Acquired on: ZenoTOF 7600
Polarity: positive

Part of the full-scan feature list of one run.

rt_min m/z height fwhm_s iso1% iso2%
3.13 677.817 4.4e2 2 - -
3.13 542.055 5.9e2 2 - -
3.13 541.654 4.3e2 2 - -
3.13 542.255 3.6e2 1 - -
3.13 902.419 2.5e2 1 - -
3.14 541.854 8.6e2 1 - -
3.14 676.816 1.5e3 2 93 -
3.14 668.179 2.7e2 4 - -
3.14 742.199 1.7e2 1 - -
3.16 741.197 2.0e2 3 - -
3.18 763.093 3.1e2 1 - -
3.18 604.873 2.0e2 1 - -
3.18 763.343 3.5e2 1 51 -
3.18 611.076 2.9e2 2 - -
3.18 605.073 1.9e2 1 - -
3.18 610.674 1.8e2 1 8 -
3.18 610.875 3.9e2 1 - -
3.18 763.594 2.7e2 2 - -
3.18 755.840 2.6e2 1 5 -
3.19 547.456 6.0e2 2 - -
3.19 547.656 3.2e2 2 - -
3.19 683.567 1.9e3 2 98 -
3.20 547.055 7.4e2 1 - -
3.20 547.255 9.9e2 2 - -
3.22 702.818 1.9e2 1 44 -
3.24 751.089 1.7e2 1 - -
3.24 858.244 2.6e2 1 - -
3.24 750.965 2.1e2 2 - -
3.24 751.336 2.3e2 1 - -
3.24 685.753 1.8e2 1 - -
3.24 650.782 4.0e2 2 66 -
3.24 858.100 3.0e2 1 - -
3.24 667.746 2.2e2 1 - -
3.24 881.395 1.8e2 1 - -
3.27 516.280 7.1e2 18 - -
3.28 611.273 1.7e2 1 100 -
3.32 591.036 2.2e2 1 30 -
3.33 517.284 2.5e2 12 - -
3.33 741.196 2.0e2 1 - -
3.33 585.311 2.6e2 1 - -
3.34 555.102 1.7e3 1 17 -
3.34 533.120 1.1e3 1 27 -
3.34 589.040 7.4e2 1 - -
3.34 588.040 3.0e2 1 - -
3.34 583.039 2.3e2 1 - -
3.34 566.042 1.8e2 4 - -
3.34 853.095 1.8e2 1 - -
3.34 577.037 1.8e2 2 - -
3.34 584.036 1.7e2 1 - -
3.34 786.016 1.9e2 1 75 -
3.35 667.177 4.6e2 1 - -
3.35 505.099 1.7e2 6 - -
3.36 582.024 5.4e2 2 74 -
3.36 614.285 6.1e2 1 41 -
3.37 582.270 6.3e2 2 40 -
3.37 614.035 4.3e2 2 105 -
3.37 584.037 1.9e2 1 - -
3.38 583.095 1.9e2 1 - -
3.38 539.195 2.3e2 2 - -
3.38 636.883 2.0e2 2 - -
3.39 637.084 4.3e2 1 - -
3.39 637.485 2.9e2 1 - -
3.39 796.355 2.8e2 1 - -
3.39 795.852 1.7e2 1 51 -
3.39 637.284 3.4e2 2 - -
3.39 796.104 2.5e2 2 74 -
3.39 629.285 3.5e2 0 - -
3.39 832.373 4.7e2 1 - -
3.39 970.265 3.5e2 1 109 -
3.39 728.452 2.0e2 2 - -
3.40 707.819 6.6e2 1 - -
3.40 970.765 4.4e2 1 - -
3.40 809.365 4.4e2 1 - -
3.40 728.077 3.9e2 1 53 -
3.40 832.516 2.0e2 2 - -
3.40 831.943 6.4e2 1 - -
3.40 832.087 5.8e2 2 - -
3.40 832.230 4.9e2 2 - -
3.40 728.202 4.3e2 1 - -
3.40 831.801 3.9e2 2 13 -
3.40 707.694 3.9e2 2 118 -
3.40 808.792 1.0e3 2 - -
3.40 809.222 7.4e2 1 - -
3.40 943.424 6.5e2 2 67 -
3.40 943.756 5.3e2 2 - -
3.40 727.952 2.1e2 2 - -
3.40 808.935 1.1e3 1 - -
3.40 728.328 4.4e2 2 - -
3.40 970.432 3.8e2 2 68 -
3.40 943.257 2.8e2 2 244 -
3.41 808.649 4.6e2 2 - -
3.41 708.321 3.1e2 1 - -
3.41 595.157 3.0e2 5 32 -
3.41 944.091 2.5e2 1 - -
3.41 808.505 2.1e2 1 59 -
3.41 707.945 9.3e2 2 - -
3.41 809.079 8.9e2 2 - -
3.41 571.050 3.2e2 10 - -
3.41 629.285 2.2e2 1 - -
3.41 708.071 5.7e2 2 - -
